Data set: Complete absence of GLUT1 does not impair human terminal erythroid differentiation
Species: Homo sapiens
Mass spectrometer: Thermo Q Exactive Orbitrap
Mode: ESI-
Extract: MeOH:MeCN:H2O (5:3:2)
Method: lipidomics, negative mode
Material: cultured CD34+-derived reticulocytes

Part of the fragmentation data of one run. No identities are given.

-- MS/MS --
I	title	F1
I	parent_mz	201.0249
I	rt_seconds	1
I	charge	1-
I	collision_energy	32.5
#mass, RA
59.012, 100.0
201.025, 18.7
158.892, 7.5
157.035, 7.4
99.924, 4.2
159.014, 3.7

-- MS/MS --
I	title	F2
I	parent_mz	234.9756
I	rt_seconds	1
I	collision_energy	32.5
#mass, RA
59.012, 100.0
207.952, 7.8

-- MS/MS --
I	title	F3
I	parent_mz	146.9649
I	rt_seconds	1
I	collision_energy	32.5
#mass, RA
61.987, 100.0

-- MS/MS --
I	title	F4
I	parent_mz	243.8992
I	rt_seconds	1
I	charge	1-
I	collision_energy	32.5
#mass, RA
61.987, 100.0
197.906, 31.6
243.899, 10.2
151.913, 3.6
185.129, 3.5
119.052, 3.0

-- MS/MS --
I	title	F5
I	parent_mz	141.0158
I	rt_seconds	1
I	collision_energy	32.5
#mass, RA
59.012, 100.0

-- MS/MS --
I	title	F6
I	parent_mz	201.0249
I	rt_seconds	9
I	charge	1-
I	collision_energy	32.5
#mass, RA
59.012, 100.0
201.025, 16.6
157.035, 10.1
158.892, 7.6
159.014, 4.2
99.924, 3.1

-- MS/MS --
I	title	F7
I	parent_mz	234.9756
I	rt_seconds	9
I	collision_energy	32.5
#mass, RA
59.012, 100.0
207.952, 5.3
148.938, 4.0

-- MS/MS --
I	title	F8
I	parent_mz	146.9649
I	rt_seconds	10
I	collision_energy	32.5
#mass, RA
61.987, 100.0

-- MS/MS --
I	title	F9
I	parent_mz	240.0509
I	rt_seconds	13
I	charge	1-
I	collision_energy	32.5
#mass, RA
110.023, 100.0
128.034, 9.8

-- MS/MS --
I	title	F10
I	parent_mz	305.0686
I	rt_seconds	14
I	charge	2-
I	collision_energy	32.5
#mass, RA
141.016, 100.0
59.012, 85.4
94.924, 37.1
92.926, 16.9
253.046, 16.3
245.093, 15.6
143.045, 15.0
237.092, 14.9
128.034, 13.7
89.023, 11.8
74.023, 11.0
96.921, 10.8
225.051, 7.7
245.042, 7.2
106.927, 7.0
78.958, 7.0
92.101, 6.9
445.385, 6.8
160.006, 6.7
216.918, 6.3
92.039, 5.9
453.570, 5.5
203.084, 5.4
158.957, 5.2
120.020, 5.1
133.434, 5.0
110.248, 4.8
55.474, 4.3

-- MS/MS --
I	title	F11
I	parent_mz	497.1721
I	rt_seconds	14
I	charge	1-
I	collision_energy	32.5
#mass, RA
237.091, 100.0
497.172, 4.0

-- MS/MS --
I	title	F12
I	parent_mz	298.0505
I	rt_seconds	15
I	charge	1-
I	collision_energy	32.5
#mass, RA
238.094, 100.0
240.090, 13.2
298.050, 13.1

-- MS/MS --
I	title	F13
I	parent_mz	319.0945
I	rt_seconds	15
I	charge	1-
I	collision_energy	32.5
#mass, RA
237.091, 100.0
94.924, 30.2
96.921, 11.4
92.927, 5.1
79.956, 3.1

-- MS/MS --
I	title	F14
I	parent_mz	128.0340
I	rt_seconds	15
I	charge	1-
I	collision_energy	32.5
#mass, RA
128.034, 100.0
82.028, 2.9
92.100, 1.4
63.967, 1.0

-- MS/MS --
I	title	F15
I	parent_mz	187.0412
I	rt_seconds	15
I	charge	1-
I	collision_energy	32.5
#mass, RA
187.041, 100.0
125.096, 87.4
115.019, 59.8
89.023, 30.0
127.050, 22.6
127.872, 14.4
129.055, 10.8

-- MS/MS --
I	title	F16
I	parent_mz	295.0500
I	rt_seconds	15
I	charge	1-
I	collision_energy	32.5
#mass, RA
237.091, 100.0
295.050, 10.9
94.924, 5.3

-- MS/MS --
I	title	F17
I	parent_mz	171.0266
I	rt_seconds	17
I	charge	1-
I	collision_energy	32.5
#mass, RA
89.023, 100.0
78.958, 15.5
96.968, 5.3

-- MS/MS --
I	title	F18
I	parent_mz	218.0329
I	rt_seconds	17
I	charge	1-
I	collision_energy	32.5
#mass, RA
88.039, 100.0
146.081, 63.9
71.012, 13.3
71.049, 11.5
92.100, 8.2

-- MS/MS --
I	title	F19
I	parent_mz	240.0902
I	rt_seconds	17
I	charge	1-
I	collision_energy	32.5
#mass, RA
240.090, 100.0
59.012, 31.3
110.024, 17.4
60.016, 16.9
81.952, 13.3
142.019, 8.5
224.027, 7.2
92.101, 4.3
100.889, 3.7
149.160, 3.6
111.927, 3.5
81.987, 3.5
140.939, 3.3

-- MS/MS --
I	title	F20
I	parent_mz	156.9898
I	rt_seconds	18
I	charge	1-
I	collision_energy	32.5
#mass, RA
59.012, 100.0
96.968, 4.6

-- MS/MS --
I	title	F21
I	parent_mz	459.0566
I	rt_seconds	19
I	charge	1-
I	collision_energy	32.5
#mass, RA
116.971, 100.0
141.016, 17.5
237.092, 9.7
59.012, 8.1
198.975, 4.0

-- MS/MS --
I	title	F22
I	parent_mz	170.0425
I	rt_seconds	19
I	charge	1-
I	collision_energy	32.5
#mass, RA
88.039, 100.0
59.012, 4.9

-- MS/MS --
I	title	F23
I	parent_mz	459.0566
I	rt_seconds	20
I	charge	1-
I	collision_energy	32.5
#mass, RA
237.091, 100.0
141.015, 46.5
295.050, 27.4
59.012, 23.2
94.924, 8.9
141.136, 8.4

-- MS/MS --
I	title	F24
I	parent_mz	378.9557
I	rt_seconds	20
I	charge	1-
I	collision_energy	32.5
#mass, RA
116.971, 100.0
141.016, 10.8
59.012, 7.3
237.091, 4.4

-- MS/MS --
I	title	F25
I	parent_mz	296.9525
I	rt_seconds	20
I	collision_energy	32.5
#mass, RA
116.971, 100.0
237.091, 66.4
59.012, 14.6
92.927, 12.2
239.089, 9.8
141.016, 5.8
78.958, 5.2
94.924, 3.5
79.956, 3.1

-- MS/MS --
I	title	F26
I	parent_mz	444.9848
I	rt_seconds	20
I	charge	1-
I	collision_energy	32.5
#mass, RA
116.971, 100.0
141.016, 15.4
59.012, 4.3
92.926, 4.2
92.099, 4.1
94.924, 3.9
287.284, 3.2

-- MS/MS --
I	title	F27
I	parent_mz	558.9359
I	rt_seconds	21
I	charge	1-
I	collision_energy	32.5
#mass, RA
116.971, 100.0
141.016, 31.0
280.896, 10.9
237.092, 10.4
59.012, 10.0
198.975, 8.4
92.927, 6.4
272.067, 6.4
242.817, 5.9
51.044, 4.9

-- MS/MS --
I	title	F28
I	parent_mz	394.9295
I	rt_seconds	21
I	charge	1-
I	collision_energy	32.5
#mass, RA
116.971, 100.0
92.100, 14.0
141.016, 14.0
59.012, 10.3
92.927, 9.6
237.092, 7.4
135.959, 5.9
241.906, 5.9
191.025, 5.4

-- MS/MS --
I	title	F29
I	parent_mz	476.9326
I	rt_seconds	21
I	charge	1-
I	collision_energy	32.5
#mass, RA
116.971, 100.0
141.016, 25.6
237.091, 17.8
92.099, 13.6
96.921, 7.8
92.927, 7.5
93.120, 6.5

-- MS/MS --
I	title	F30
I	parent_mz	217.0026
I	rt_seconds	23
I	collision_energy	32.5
#mass, RA
59.012, 100.0
174.992, 35.8
96.968, 21.8
78.957, 17.3
217.002, 14.6
118.968, 10.5
94.924, 6.5
174.979, 4.5
116.971, 4.4
92.101, 3.8

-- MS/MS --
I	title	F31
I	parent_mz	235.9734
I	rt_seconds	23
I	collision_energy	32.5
#mass, RA
59.012, 100.0
154.011, 7.1
191.982, 5.3
154.061, 4.2
132.019, 3.8
69.915, 3.6
92.101, 3.5
52.957, 3.3

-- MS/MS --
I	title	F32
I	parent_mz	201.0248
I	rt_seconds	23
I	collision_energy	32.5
#mass, RA
59.012, 100.0
78.958, 34.7
118.968, 23.7
201.025, 13.1
158.892, 5.8
157.035, 5.3

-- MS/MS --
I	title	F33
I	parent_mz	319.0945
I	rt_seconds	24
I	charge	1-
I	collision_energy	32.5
#mass, RA
237.091, 100.0
94.924, 3.9
79.956, 3.4

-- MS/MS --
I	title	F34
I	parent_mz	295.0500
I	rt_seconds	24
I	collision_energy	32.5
#mass, RA
237.091, 100.0
295.050, 10.6
94.924, 5.4
79.956, 4.2

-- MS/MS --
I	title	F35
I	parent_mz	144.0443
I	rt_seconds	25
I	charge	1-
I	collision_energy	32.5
#mass, RA
144.044, 100.0
61.987, 13.1
58.028, 1.3
85.028, 1.0
62.020, 0.8
60.016, 0.8
60.029, 0.6

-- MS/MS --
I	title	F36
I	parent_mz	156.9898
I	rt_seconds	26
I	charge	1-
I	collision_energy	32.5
#mass, RA
59.012, 100.0
96.968, 6.8

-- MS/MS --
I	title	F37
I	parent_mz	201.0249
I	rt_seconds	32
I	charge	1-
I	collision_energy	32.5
#mass, RA
59.012, 100.0
201.025, 14.4
157.035, 6.8
158.892, 3.5
78.958, 3.4

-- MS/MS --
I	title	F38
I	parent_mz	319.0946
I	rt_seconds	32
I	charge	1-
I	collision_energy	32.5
#mass, RA
237.091, 100.0
248.238, 5.1
79.956, 4.9
184.106, 4.4
92.099, 3.9
70.970, 3.9

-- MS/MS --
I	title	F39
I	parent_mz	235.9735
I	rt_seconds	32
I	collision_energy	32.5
#mass, RA
59.012, 100.0
191.983, 6.9
208.950, 5.2

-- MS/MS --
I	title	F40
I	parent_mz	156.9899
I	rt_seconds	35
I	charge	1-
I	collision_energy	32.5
#mass, RA
59.012, 100.0
96.968, 3.7

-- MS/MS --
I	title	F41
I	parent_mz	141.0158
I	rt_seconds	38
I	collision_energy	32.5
#mass, RA
59.012, 100.0

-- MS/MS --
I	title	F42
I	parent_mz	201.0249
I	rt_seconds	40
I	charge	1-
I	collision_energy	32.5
#mass, RA
59.012, 100.0
201.025, 14.7
157.034, 9.7
158.892, 3.3

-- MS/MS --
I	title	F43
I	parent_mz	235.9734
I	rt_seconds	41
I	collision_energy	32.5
#mass, RA
59.012, 100.0
191.983, 6.0

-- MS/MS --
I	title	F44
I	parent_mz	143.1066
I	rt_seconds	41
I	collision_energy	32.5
#mass, RA
143.107, 100.0
85.003, 26.1
59.012, 9.7
61.017, 7.4
115.919, 3.8
125.060, 2.9
83.049, 2.6
99.080, 2.4
57.992, 2.3
71.049, 1.9
57.033, 1.3

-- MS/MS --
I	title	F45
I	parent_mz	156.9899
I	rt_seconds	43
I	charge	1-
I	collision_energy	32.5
#mass, RA
59.012, 100.0

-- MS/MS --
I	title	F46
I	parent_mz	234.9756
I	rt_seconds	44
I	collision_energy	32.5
#mass, RA
59.012, 100.0
207.952, 5.4
205.064, 4.3
148.938, 3.5

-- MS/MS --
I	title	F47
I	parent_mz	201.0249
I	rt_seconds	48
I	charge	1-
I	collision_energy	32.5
#mass, RA
59.012, 100.0
201.025, 16.5
157.035, 7.2
158.893, 3.5

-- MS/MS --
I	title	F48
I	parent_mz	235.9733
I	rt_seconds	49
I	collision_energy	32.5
#mass, RA
59.012, 100.0
191.983, 4.5
208.950, 4.2

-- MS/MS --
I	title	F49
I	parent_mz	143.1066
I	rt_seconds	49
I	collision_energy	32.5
#mass, RA
143.107, 100.0
85.003, 53.3
59.012, 13.7
61.017, 9.4
115.919, 8.9
99.080, 6.4
83.049, 4.6
125.059, 4.0
57.033, 2.8
57.992, 2.8
100.932, 2.6
71.049, 2.5
125.034, 2.4
97.106, 2.0

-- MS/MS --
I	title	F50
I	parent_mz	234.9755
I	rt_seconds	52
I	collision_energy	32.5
#mass, RA
59.012, 100.0
207.951, 6.6
148.938, 3.5

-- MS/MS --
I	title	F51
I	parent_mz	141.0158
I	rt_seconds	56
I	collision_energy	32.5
#mass, RA
59.012, 100.0
